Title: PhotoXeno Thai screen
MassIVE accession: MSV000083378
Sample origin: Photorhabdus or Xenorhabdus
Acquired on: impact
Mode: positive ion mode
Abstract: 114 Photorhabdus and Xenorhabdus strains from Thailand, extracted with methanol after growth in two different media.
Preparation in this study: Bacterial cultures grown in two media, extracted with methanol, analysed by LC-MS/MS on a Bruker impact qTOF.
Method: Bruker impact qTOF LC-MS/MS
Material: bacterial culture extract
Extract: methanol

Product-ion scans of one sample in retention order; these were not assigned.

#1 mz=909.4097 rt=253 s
#mass;relative abundance
116.070;33
126.054;10
132.101;8
167.035;9
209.092;11
213.124;100
229.093;8
230.117;19
231.097;12
245.123;10
274.091;12
281.195;8
312.151;9
312.190;9
328.129;8
360.192;15
408.185;9
459.243;9

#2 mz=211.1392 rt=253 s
#mass;relative abundance
98.059;77
99.062;4
110.059;9
112.026;6
113.070;5
114.090;38
125.070;5
126.077;5
127.086;8
137.070;6
138.127;49
139.086;12
153.065;13
154.073;100
155.078;8
155.154;25
183.149;40
194.117;5

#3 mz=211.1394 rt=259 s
#mass;relative abundance
98.059;56
99.062;4
110.059;13
114.090;100
115.093;7
127.085;8
138.127;59
139.086;8
139.130;6
153.066;8
154.073;40
155.076;5
155.154;9
166.123;12
167.060;4
183.149;30
184.153;4
194.117;7

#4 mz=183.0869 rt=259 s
#mass;relative abundance
115.053;100
116.056;9
128.061;3
129.069;3
140.049;6
141.056;5
142.064;14
154.064;4
156.080;3
167.061;3
168.068;16
181.077;3

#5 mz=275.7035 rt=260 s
#mass;relative abundance
95.059;5
112.086;19
114.090;100
115.093;5
142.085;64
143.089;5
185.165;7
213.160;25
214.163;2
225.171;13
229.133;3

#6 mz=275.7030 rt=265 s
#mass;relative abundance
95.059;5
107.048;6
112.086;20
114.090;100
115.094;6
116.070;6
120.080;5
129.101;9
136.075;8
141.000;6
142.085;76
143.088;4
157.076;5
185.165;9
197.129;5
213.160;28
225.170;12
244.212;13

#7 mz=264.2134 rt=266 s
#mass;relative abundance
108.078;8
110.070;8
112.073;5
114.090;81
120.080;5
128.107;6
142.086;48
150.129;18
168.066;5
178.123;8
185.165;15
196.133;8
202.191;6
213.159;22
217.077;8
221.165;7
224.128;22
262.098;100

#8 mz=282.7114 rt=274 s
#mass;relative abundance
100.111;16
103.053;8
114.090;100
115.093;7
120.080;70
121.083;8
128.107;12
142.085;30
151.085;5
166.087;10
191.085;7
192.093;8
213.160;5
220.088;11
221.092;7
227.186;5
244.213;15
280.165;5

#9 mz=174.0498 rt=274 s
#mass;relative abundance
101.037;6
103.052;5
104.048;43
105.034;6
105.044;5
117.056;20
118.063;41
119.069;9
128.049;100
129.047;11
130.064;8
131.058;4
131.069;4
132.044;64
133.047;9
146.060;40
155.062;4
157.066;4

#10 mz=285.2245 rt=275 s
#mass;relative abundance
100.075;3
114.090;100
115.093;7
131.128;5
141.113;8
142.086;62
143.089;4
156.113;2
185.164;12
213.160;21
214.163;3
221.092;2
227.186;11
244.213;52
245.216;7

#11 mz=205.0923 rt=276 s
#mass;relative abundance
103.053;23
104.058;3
115.053;5
117.057;6
118.064;17
120.080;100
121.083;6
130.064;8
132.080;4
142.064;2
143.072;6
144.080;5
146.059;14
159.092;2

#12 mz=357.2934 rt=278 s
#mass;relative abundance
98.059;3
103.054;3
116.070;71
117.072;3
120.080;100
121.083;8
213.123;33
214.127;3
217.133;90
218.137;12
245.128;15
246.132;3
263.139;14
264.141;2

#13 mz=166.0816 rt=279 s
#mass;relative abundance
95.022;20
103.053;100
105.043;19
105.068;31
105.979;22
109.074;22
111.031;15
115.054;48
119.073;15
120.079;77
121.081;14
123.076;19
123.094;14
125.002;21
130.003;22
142.065;27
155.077;14
156.070;14

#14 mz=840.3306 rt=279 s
#mass;relative abundance
116.069;14
147.076;7
188.071;13
205.098;10
211.144;6
213.123;100
214.126;9
217.132;10
230.114;15
244.131;12
245.128;13
326.207;12
360.194;7
415.147;7
488.251;15
489.245;7
534.290;14
609.285;6

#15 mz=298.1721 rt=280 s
#mass;relative abundance
110.070;10
123.091;3
128.070;4
130.086;8
139.086;26
140.093;5
141.102;4
143.118;5
151.086;33
153.102;100
154.105;8
169.096;7
171.113;21
187.108;84
188.111;10
255.095;7
280.166;3
298.176;15

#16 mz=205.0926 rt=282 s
#mass;relative abundance
103.054;17
115.053;26
117.056;18
118.064;100
119.068;12
120.080;23
122.061;9
122.083;16
130.065;55
132.081;28
135.092;8
142.063;22
143.072;21
144.080;18
146.060;60
147.063;11
151.085;17
161.070;8

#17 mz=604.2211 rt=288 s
#mass;relative abundance
116.070;12
169.133;22
184.076;4
197.128;53
198.131;4
213.123;100
214.126;8
217.133;14
229.097;8
245.129;16
246.132;3
296.197;55
297.200;7
312.192;4
360.192;11
367.270;7
395.265;32
396.268;5

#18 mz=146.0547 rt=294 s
#mass;relative abundance
98.080;4
103.054;45
104.058;2
105.044;9
112.109;4
115.051;3
116.049;8
116.907;3
117.056;83
118.064;100
119.068;12
127.053;3
128.046;4
129.969;3
131.061;3
143.069;2
144.045;9
144.079;8

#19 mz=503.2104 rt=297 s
#mass;relative abundance
116.069;11
130.064;10
146.060;4
148.060;4
159.090;4
183.092;12
184.076;47
185.080;5
188.071;7
213.123;12
229.097;100
230.100;13
257.092;3
283.143;5
328.165;4
356.160;4
390.182;9
503.214;6

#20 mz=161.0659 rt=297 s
#mass;relative abundance
116.048;32
117.056;23
142.052;8
143.060;100
144.067;39
145.070;4

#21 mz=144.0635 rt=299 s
#mass;relative abundance
103.053;10
106.065;3
106.976;3
114.034;4
115.005;3
115.041;4
115.055;3
116.049;100
116.082;3
117.056;71
118.064;68
118.929;3
119.067;6
128.048;8
128.062;3
132.066;3
142.052;25
144.064;10

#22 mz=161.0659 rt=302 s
#mass;relative abundance
116.048;37
117.056;27
118.061;3
130.064;4
142.052;10
143.060;100
144.067;58
145.070;7

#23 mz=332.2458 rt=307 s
#mass;relative abundance
95.059;7
112.086;35
114.090;77
115.094;5
142.086;100
143.089;6
150.129;5
185.165;17
196.133;14
213.160;33
220.168;14
225.171;24
227.175;9
255.170;6
276.710;6
326.243;45
327.246;8
332.249;6

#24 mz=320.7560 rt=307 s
#mass;relative abundance
114.090;89
115.094;5
142.086;86
143.088;5
150.129;62
164.127;5
185.165;48
196.133;52
197.136;6
202.191;73
203.195;6
213.160;67
214.162;11
220.167;100
227.175;11
255.171;5
276.709;33
277.211;10

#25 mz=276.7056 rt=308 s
#mass;relative abundance
110.070;23
129.101;34
130.065;32
130.085;28
135.025;21
143.059;29
144.081;19
158.060;33
168.081;20
188.073;18
192.094;33
196.112;19
220.088;100
220.146;23
229.133;22
235.112;19
256.133;24
274.098;19

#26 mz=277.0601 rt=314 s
#mass;relative abundance
104.015;23
114.000;10
117.056;16
118.064;19
120.079;5
130.064;22
132.011;100
133.015;6
135.025;5
143.059;9
145.075;10
155.060;5
160.023;12
162.038;16
191.086;7
192.094;15
220.089;13
249.069;16

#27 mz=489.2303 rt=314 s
#mass;relative abundance
104.051;3
116.069;33
120.079;7
129.102;3
130.065;3
136.075;4
144.044;3
169.134;3
173.127;3
185.092;3
206.100;6
213.086;3
213.123;100
214.126;11
235.143;3
243.089;3
251.121;10
326.171;3

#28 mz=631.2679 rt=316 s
#mass;relative abundance
116.070;44
130.049;10
147.076;18
183.091;12
184.076;37
201.124;11
213.123;45
214.126;9
229.097;100
230.102;16
241.082;8
258.108;31
276.120;21
283.145;9
356.160;12
421.280;10
485.201;14
631.269;10

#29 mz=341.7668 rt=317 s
#mass;relative abundance
100.111;6
112.086;6
114.090;95
115.094;6
128.106;4
141.113;8
142.086;100
143.089;7
185.165;28
196.134;4
213.160;36
227.180;6
244.213;32
255.170;7
326.244;33
327.247;6
340.260;8
341.771;13

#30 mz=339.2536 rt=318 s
#mass;relative abundance
100.111;8
112.086;7
114.090;95
115.094;6
128.106;5
141.113;8
142.086;100
143.089;7
156.102;4
185.165;25
196.133;4
213.160;34
225.171;4
227.179;9
244.213;30
255.170;7
326.244;31
327.247;5

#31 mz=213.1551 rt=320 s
#mass;relative abundance
96.080;60
98.060;100
114.091;70
115.051;45
117.056;44
120.043;33
128.048;42
129.069;41
129.101;31
130.064;62
138.126;70
141.073;35
144.045;30
155.070;46
169.077;41
170.084;54
183.148;30
205.131;29

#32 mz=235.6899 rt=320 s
#mass;relative abundance
95.084;6
97.100;3
107.084;4
109.064;7
109.100;3
120.044;100
120.079;4
121.047;10
126.091;19
129.102;3
144.045;3
144.101;5
150.130;3
182.118;3
206.084;3
207.093;3
212.120;4
233.128;16

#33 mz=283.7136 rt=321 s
#mass;relative abundance
95.084;15
116.070;44
129.101;50
130.064;20
144.080;32
160.022;16
191.085;13
192.093;46
192.138;75
203.085;21
219.149;79
220.088;100
220.152;16
221.092;14
235.111;18
237.159;86
238.163;16
241.043;23

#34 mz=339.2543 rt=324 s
#mass;relative abundance
100.111;13
112.086;13
114.090;85
115.093;5
128.106;7
141.112;6
142.086;100
143.089;7
156.102;7
185.165;25
196.133;6
213.160;32
225.171;5
227.178;9
244.213;24
255.170;6
326.243;34
327.247;6

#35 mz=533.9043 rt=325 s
#mass;relative abundance
116.070;66
130.050;12
142.085;11
148.060;28
174.056;16
213.123;100
217.061;73
229.155;11
243.077;42
244.079;10
270.161;12
279.145;25
316.150;14
360.194;11
392.229;12
420.222;21
530.263;14
533.908;64

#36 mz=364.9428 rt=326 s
#mass;relative abundance
116.069;52
129.102;34
140.069;16
144.044;36
169.060;22
187.108;22
213.160;20
240.030;21
242.045;26
268.026;19
269.704;17
300.116;24
314.136;19
343.057;100
344.051;45
360.944;59
361.277;39
364.944;64

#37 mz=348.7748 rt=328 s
#mass;relative abundance
100.111;33
112.086;9
114.090;89
115.094;6
128.106;47
141.113;9
142.086;100
143.089;8
156.101;41
185.165;28
199.180;12
213.160;33
227.177;16
244.213;41
269.186;8
326.244;22
340.259;29
348.779;23

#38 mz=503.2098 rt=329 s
#mass;relative abundance
130.065;10
146.060;2
159.091;2
183.092;13
184.076;48
185.079;5
188.070;7
199.108;3
229.097;100
230.100;12
257.092;4
283.144;4
328.165;3
356.161;2
503.213;5

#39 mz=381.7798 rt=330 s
#mass;relative abundance
112.086;42
114.090;35
116.070;21
142.086;64
185.164;30
196.134;18
199.162;37
213.160;100
214.162;10
225.171;24
227.177;10
269.702;53
270.205;12
312.228;44
326.244;72
326.745;13
327.248;10
381.784;12

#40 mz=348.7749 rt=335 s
#mass;relative abundance
100.111;66
112.086;7
114.090;89
128.106;35
129.102;9
141.113;12
142.086;100
143.089;7
156.102;27
185.165;28
199.181;8
213.160;30
227.177;19
244.213;18
258.229;17
326.244;24
340.259;22
348.779;17

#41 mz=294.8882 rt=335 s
#mass;relative abundance
100.110;2
110.072;2
115.085;3
116.070;100
129.101;12
130.064;2
144.044;8
156.102;25
178.086;4
221.093;2
253.156;3
257.197;3
273.122;2
290.220;4
294.888;2

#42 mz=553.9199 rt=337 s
#mass;relative abundance
116.070;11
129.101;9
202.071;4
213.123;7
215.139;3
257.197;4
364.947;2
365.281;2
385.292;6
442.216;2
540.916;6
541.418;4
544.918;2
546.916;11
547.417;9
547.922;4
551.286;2
553.923;100

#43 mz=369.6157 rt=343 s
#mass;relative abundance
95.084;16
116.069;26
129.102;67
142.085;23
143.117;100
147.112;38
171.113;58
185.165;24
213.159;28
260.196;65
270.181;24
276.710;33
312.228;18
326.242;17
333.252;15
359.265;20
363.947;23
365.949;32

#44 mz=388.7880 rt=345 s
#mass;relative abundance
112.086;30
114.090;47
142.086;100
143.089;7
185.165;16
196.133;18
213.160;24
220.168;29
225.171;25
227.175;14
255.170;16
276.710;36
277.211;10
326.243;65
327.247;11
333.251;25
333.753;10
340.259;17

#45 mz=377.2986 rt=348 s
#mass;relative abundance
114.090;17
142.086;36
150.129;11
185.165;12
196.133;26
202.191;41
213.160;19
220.168;84
227.175;6
276.710;100
277.211;29
277.712;5
326.244;85
327.247;14
333.251;55
333.753;20
334.255;5
340.260;6

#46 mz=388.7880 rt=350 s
#mass;relative abundance
112.086;29
114.090;45
142.086;100
185.165;16
196.133;16
213.160;22
220.168;31
225.171;25
227.175;16
255.170;16
276.709;38
277.211;12
312.228;8
326.244;62
327.247;11
333.252;29
333.752;10
340.259;18

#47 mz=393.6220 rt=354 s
#mass;relative abundance
100.111;42
112.086;33
114.090;13
142.086;57
156.102;19
185.165;11
213.160;16
220.167;14
225.171;36
227.176;35
283.718;49
284.219;16
326.244;36
340.259;100
340.761;19
341.262;12
369.953;28
370.287;11

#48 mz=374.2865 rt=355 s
#mass;relative abundance
95.084;3
97.099;4
129.101;33
130.104;3
257.197;10
294.892;10
295.227;7
358.945;4
364.286;20
364.954;13
365.286;3
368.286;13
368.953;4
369.953;5
370.289;77
370.958;48
371.292;8
374.290;100

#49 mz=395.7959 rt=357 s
#mass;relative abundance
100.111;10
112.086;5
114.090;64
142.085;100
143.089;7
185.165;26
196.133;7
213.160;31
227.176;11
244.213;11
255.170;16
283.717;7
292.236;8
326.243;54
327.247;9
340.259;18
357.297;16
370.290;12

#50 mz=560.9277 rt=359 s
#mass;relative abundance
116.070;10
129.101;13
197.129;5
213.122;5
255.169;4
257.198;4
312.192;7
370.288;5
385.291;8
398.311;5
451.290;4
547.922;11
548.424;11
548.928;4
554.932;20
555.433;10
555.936;7
560.931;100

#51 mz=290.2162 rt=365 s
#mass;relative abundance
95.085;2
100.020;3
115.086;4
129.101;13
144.044;100
145.047;9
146.026;10
257.196;4
290.219;6

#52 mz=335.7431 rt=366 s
#mass;relative abundance
129.101;61
130.065;20
130.085;36
147.112;76
148.115;5
171.149;100
172.152;12
185.165;57
186.170;7
199.144;38
213.159;59
214.163;6
242.187;7
257.196;7
260.196;86
261.200;9
312.228;13
327.919;8

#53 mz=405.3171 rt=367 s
#mass;relative abundance
100.111;100
114.090;54
128.106;30
142.086;84
156.101;37
185.165;30
213.160;34
227.176;16
244.213;14
255.170;9
269.186;10
299.244;12
326.244;42
327.246;8
340.259;37
357.297;8
371.312;9
405.320;16

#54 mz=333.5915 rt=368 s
#mass;relative abundance
95.085;9
129.102;56
130.064;21
130.085;23
144.045;10
147.112;45
171.149;100
172.152;12
185.164;39
199.144;57
213.160;45
216.105;12
260.197;72
312.228;12
321.737;8
325.916;8
327.920;15
331.919;13

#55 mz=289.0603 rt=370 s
#mass;relative abundance
95.084;22
101.106;11
102.090;3
105.068;5
109.100;11
112.075;3
123.115;4
129.101;100
130.085;15
130.104;5
144.044;7
147.112;9
205.134;4
222.161;4
240.172;4
257.197;11
258.181;4
275.208;12

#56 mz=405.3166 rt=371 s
#mass;relative abundance
100.111;73
112.086;12
114.090;52
128.106;28
129.102;13
142.086;100
156.101;41
185.165;37
213.159;44
227.176;22
244.213;12
269.186;14
299.244;13
326.244;65
340.259;36
354.274;12
357.296;14
405.320;19

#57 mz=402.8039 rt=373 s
#mass;relative abundance
100.111;28
114.090;66
128.106;18
129.102;31
142.085;100
156.101;24
185.165;21
199.180;15
213.159;28
227.176;25
255.171;14
326.244;46
340.259;39
357.297;20
374.962;14
378.962;59
379.296;37
385.291;24

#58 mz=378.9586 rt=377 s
#mass;relative abundance
95.084;2
129.101;21
257.197;6
263.138;2
294.892;6
295.225;3
367.283;2
368.958;9
369.292;9
372.958;12
373.291;9
374.962;43
375.296;37
375.965;5
376.223;2
376.780;6
377.281;4
378.962;100

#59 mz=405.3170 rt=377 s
#mass;relative abundance
100.111;10
114.090;55
129.101;10
142.086;100
156.102;7
185.164;23
213.160;34
227.176;16
255.170;9
258.229;9
299.244;10
326.243;56
327.247;10
340.259;21
371.313;10
374.290;6
378.961;7
405.320;12

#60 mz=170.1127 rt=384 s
#mass;relative abundance
99.009;30
101.002;16
102.046;15
103.052;18
104.048;83
104.994;14
117.057;51
118.063;47
121.075;19
126.010;16
126.088;13
128.048;100
128.062;43
129.045;23
130.049;14
132.044;72
146.059;39
155.059;14

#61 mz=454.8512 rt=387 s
#mass;relative abundance
100.110;19
112.086;12
114.090;29
142.086;72
185.165;22
213.159;36
220.168;10
225.171;16
227.175;18
255.171;16
276.710;11
283.717;12
326.244;100
327.246;16
340.259;57
340.761;11
396.801;18
453.343;12

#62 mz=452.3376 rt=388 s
#mass;relative abundance
100.111;18
112.086;12
114.090;27
142.085;75
185.165;20
196.133;10
213.160;30
220.167;9
225.171;11
227.175;16
255.170;17
276.710;12
326.243;100
327.246;14
340.259;55
396.802;19
397.302;9
439.326;10

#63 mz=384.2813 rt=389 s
#mass;relative abundance
95.084;16
115.085;27
129.102;100
130.049;15
214.989;17
220.088;17
239.140;17
257.198;26
294.897;50
295.231;15
305.101;18
324.288;21
370.289;17
371.793;18
374.285;23
377.951;31
378.287;31
380.287;23

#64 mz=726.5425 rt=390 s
#mass;relative abundance
116.069;10
129.100;7
142.085;6
185.165;8
196.133;19
197.135;4
213.124;9
213.159;13
326.243;100
327.247;26
439.327;40
440.330;10
441.843;5
469.316;4
552.410;13
553.416;5
665.496;3
666.498;4

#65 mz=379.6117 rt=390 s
#mass;relative abundance
95.084;20
115.086;20
129.102;100
130.086;16
257.198;31
263.139;31
275.207;18
290.224;18
294.895;39
295.231;21
364.276;16
370.283;21
371.791;26
372.947;18
373.283;23
373.949;25
376.223;19
377.954;21

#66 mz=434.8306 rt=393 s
#mass;relative abundance
101.106;6
129.102;74
130.086;12
147.112;24
243.181;10
257.197;20
275.208;24
312.289;9
322.745;8
324.290;6
385.291;6
403.302;9
425.828;13
426.328;7
426.836;30
427.337;19
427.837;7
434.833;100

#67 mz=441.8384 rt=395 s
#mass;relative abundance
116.070;6
129.101;27
142.086;4
173.129;15
185.165;12
198.149;5
201.123;15
213.122;13
213.160;15
235.181;16
245.186;17
257.197;5
297.134;8
314.209;6
326.244;100
340.259;4
432.836;4
441.842;20

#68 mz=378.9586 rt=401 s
#mass;relative abundance
95.085;4
115.086;4
129.102;29
243.184;3
257.197;6
290.221;5
352.320;3
358.939;4
364.946;4
365.281;3
369.772;5
370.274;3
372.958;12
373.290;10
373.962;7
374.958;3
376.777;5
378.962;100

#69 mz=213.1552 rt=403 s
#mass;relative abundance
95.084;25
98.058;22
101.104;6
102.089;4
110.059;6
114.091;100
115.093;13
129.103;18
130.065;5
138.127;10
139.000;5
154.073;12
155.156;6
167.058;7
168.066;4
191.117;5
194.118;5
211.145;12

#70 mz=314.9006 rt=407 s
#mass;relative abundance
95.085;5
101.106;5
109.100;7
115.085;12
129.102;53
130.064;7
132.101;100
133.104;7
135.115;4
144.044;7
156.101;52
157.104;6
226.178;4
257.197;8
290.220;4
294.891;4
302.212;5
302.880;5

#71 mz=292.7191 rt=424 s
#mass;relative abundance
95.084;21
97.100;4
101.106;13
102.090;5
105.069;4
109.100;8
111.090;7
112.073;6
115.086;4
120.081;4
129.102;100
130.085;8
130.105;8
139.086;8
195.148;5
205.137;5
211.143;6
257.195;14

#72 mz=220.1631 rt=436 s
#mass;relative abundance
105.068;100
109.008;14
114.090;70
122.096;43
127.004;13
130.023;18
132.043;11
135.044;11
136.950;11
150.129;36
154.122;57
162.946;12
165.058;14
182.115;26
185.166;56
191.084;32
213.158;13
220.167;12

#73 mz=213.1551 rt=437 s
#mass;relative abundance
98.059;10
115.053;28
116.056;4
138.127;9
139.053;5
140.048;20
141.057;7
142.063;7
166.065;11
167.060;27
168.067;14
169.076;100
170.079;18
192.069;13
193.076;78
194.079;16
211.087;78
211.144;4

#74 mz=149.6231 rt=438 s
#mass;relative abundance
95.047;7
100.004;7
102.046;27
103.053;100
103.076;6
104.058;24
105.045;5
105.067;7
106.045;5
118.068;7
124.989;7
129.050;5
131.048;17
133.956;5
134.094;5
139.069;8
144.914;7
146.079;6
